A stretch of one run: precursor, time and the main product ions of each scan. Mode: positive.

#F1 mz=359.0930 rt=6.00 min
344.0509: 1000,
328.0573: 479,
345.0541: 155,
329.0573: 106,
329.0231: 55,
299.0562: 45,
343.0468: 36,
313.0311: 35

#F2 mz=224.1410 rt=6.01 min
165.0555: 1000,
93.0700: 345,
121.0656: 251,
166.0586: 148,
101.9507: 138,
100.1126: 73,
122.0666: 54,
79.0549: 40,
119.0467: 36,
99.9677: 30

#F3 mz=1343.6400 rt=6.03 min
727.4147: 1000,
639.1742: 960,
640.1807: 532,
728.4285: 498,
1304.5593: 156,
729.4170: 140,
725.4307: 132,
402.3043: 128,
407.3285: 121,
1304.5063: 111

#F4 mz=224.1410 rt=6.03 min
165.0552: 1000,
121.0652: 299,
101.9499: 298,
93.0699: 297,
166.0586: 117,
79.0538: 63,
100.1111: 53,
119.0498: 39,
58.0647: 39,
138.9754: 36

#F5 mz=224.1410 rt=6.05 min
165.0554: 1000,
93.0703: 300,
121.0654: 291,
101.9508: 218,
166.0590: 113,
79.0540: 82,
100.1114: 58,
182.9613: 42,
60.0817: 38,
141.9371: 37

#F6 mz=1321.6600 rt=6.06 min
555.3816: 1000,
419.3303: 674,
537.3727: 669,
163.0613: 396,
556.3873: 388,
131.0494: 383,
339.0935: 358,
731.4128: 300,
627.4055: 287,
437.3432: 287

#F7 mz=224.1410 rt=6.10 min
165.0555: 1000,
93.0706: 398,
101.9497: 320,
121.0651: 286,
166.0577: 123,
100.1136: 96,
79.0525: 52,
99.9689: 50,
119.0517: 49,
60.0802: 42

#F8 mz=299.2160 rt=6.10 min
145.1027: 1000,
179.9629: 153,
147.1169: 100,
126.0870: 85,
146.1047: 67,
159.1145: 66,
253.1987: 60,
240.2358: 57,
171.1198: 54,
121.1049: 49

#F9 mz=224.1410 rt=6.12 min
165.0552: 1000,
121.0663: 240,
93.0702: 227,
101.9494: 203,
166.0560: 112,
100.1124: 75,
79.0513: 52,
79.0582: 46,
122.0693: 40,
142.9763: 35

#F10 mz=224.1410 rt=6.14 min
165.0555: 1000,
101.9503: 301,
93.0714: 237,
121.0648: 215,
100.1126: 60,
99.9698: 56,
79.0554: 52,
166.0541: 52,
166.0635: 51,
94.0738: 39

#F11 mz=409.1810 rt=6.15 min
310.2750: 1000,
283.1538: 302,
289.1044: 272,
184.0698: 244,
316.0896: 219,
109.1011: 216,
338.1760: 196,
320.1159: 189,
212.9793: 186,
223.1271: 186

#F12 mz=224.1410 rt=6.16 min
165.0551: 1000,
101.9505: 331,
121.0655: 314,
93.0712: 295,
166.0608: 133,
79.0546: 76,
100.1138: 73,
91.0527: 51,
119.0489: 47,
182.9571: 45

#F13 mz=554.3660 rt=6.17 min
184.0746: 1000,
520.3386: 960,
104.1066: 931,
424.2078: 561,
536.3347: 519,
131.0510: 411,
521.3473: 364,
424.2282: 323,
394.1907: 209,
417.3139: 153

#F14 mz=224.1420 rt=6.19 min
165.0558: 1000,
101.9509: 336,
93.0709: 292,
121.0662: 277,
166.0639: 78,
79.0548: 65,
100.1124: 61,
141.9384: 56,
143.1198: 41,
142.9767: 40

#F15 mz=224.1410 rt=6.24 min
165.0552: 1000,
93.0702: 414,
101.9499: 285,
121.0662: 265,
119.0511: 113,
166.0604: 102,
79.0547: 93,
100.1127: 75,
142.9782: 65,
99.9722: 51

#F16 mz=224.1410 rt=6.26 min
165.0549: 1000,
121.0662: 424,
93.0700: 387,
101.9500: 257,
79.0539: 123,
166.0601: 119,
142.9777: 85,
100.1126: 68,
119.0523: 56,
122.0675: 51

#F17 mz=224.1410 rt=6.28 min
165.0546: 1000,
121.0656: 313,
93.0704: 284,
101.9497: 204,
79.0538: 71,
91.0547: 71,
100.1116: 57,
60.0811: 55,
141.9342: 52,
119.0498: 51

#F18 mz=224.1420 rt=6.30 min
165.0557: 1000,
93.0702: 347,
121.0657: 291,
101.9502: 215,
166.0592: 147,
79.0545: 94,
100.1133: 68,
91.0532: 41,
119.0498: 33,
122.0699: 32

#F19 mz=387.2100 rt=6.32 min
331.1308: 1000,
105.0697: 208,
332.1331: 206,
175.0161: 101,
275.0688: 67,
231.0781: 45,
149.0204: 37,
276.0713: 29,
106.0749: 28,
101.0618: 24

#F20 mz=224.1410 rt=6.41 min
165.0554: 1000,
93.0694: 403,
101.9502: 332,
121.0658: 279,
100.1141: 121,
166.0575: 97,
79.0521: 66,
142.9770: 52,
91.0535: 43,
119.0492: 37

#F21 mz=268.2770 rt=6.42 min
119.0491: 1000,
57.0672: 359,
123.1152: 325,
113.0598: 301,
81.0688: 300,
107.0873: 269,
211.2054: 212,
155.1399: 186,
95.0887: 184,
149.1338: 165

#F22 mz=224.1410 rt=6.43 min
165.0548: 1000,
93.0699: 348,
101.9511: 309,
121.0645: 267,
166.0584: 184,
79.0549: 90,
119.0496: 57,
58.0646: 46,
142.9754: 40,
91.0545: 39

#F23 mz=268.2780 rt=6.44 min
251.2080: 1000,
109.1009: 880,
119.0541: 874,
127.0711: 803,
226.2550: 796,
229.1005: 741,
175.1173: 680,
209.0017: 562,
107.0856: 550,
228.9832: 550

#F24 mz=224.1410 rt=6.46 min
165.0550: 1000,
101.9501: 414,
121.0658: 379,
93.0705: 345,
166.0581: 113,
119.0478: 105,
79.0540: 72,
142.9763: 60,
100.1099: 54,
60.0800: 42

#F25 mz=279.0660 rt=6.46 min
156.8890: 1000,
201.0505: 642,
163.9828: 505,
197.9308: 498,
69.0692: 488,
95.0887: 434,
240.0979: 390,
133.1117: 384,
121.0968: 316,
135.1183: 311

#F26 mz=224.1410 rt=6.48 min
165.0552: 1000,
121.0656: 332,
93.0711: 281,
101.9501: 224,
166.0583: 94,
79.0555: 91,
100.1109: 58,
119.0498: 58,
58.0654: 51,
142.9773: 40

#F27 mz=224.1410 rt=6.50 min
165.0552: 1000,
93.0710: 327,
121.0651: 246,
101.9499: 180,
79.0537: 111,
166.0536: 52,
119.0490: 39,
58.0658: 39,
142.9777: 37,
166.0650: 36

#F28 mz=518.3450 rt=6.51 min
184.0743: 1000,
259.2071: 278,
245.1384: 274,
333.2410: 201,
227.1273: 111,
185.0773: 110,
503.3313: 108,
241.1948: 77,
171.1021: 70,
500.3124: 51

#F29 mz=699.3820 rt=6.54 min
699.3558: 1000,
699.4242: 11,
699.2606: 6

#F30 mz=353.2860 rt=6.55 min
261.2214: 1000,
243.2099: 226,
262.2261: 131,
149.1335: 129,
135.1148: 126,
95.0848: 110,
109.1027: 87,
163.1489: 85,
81.0687: 82,
187.1507: 72

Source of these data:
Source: Camellia sinensis
Material: green tea
Data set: Interlaboratory Comparison of Untargeted Mass Spectrometry Data Uncovers Underlying Causes for Variability
Tags: natural products, green tea, comparison
MassIVE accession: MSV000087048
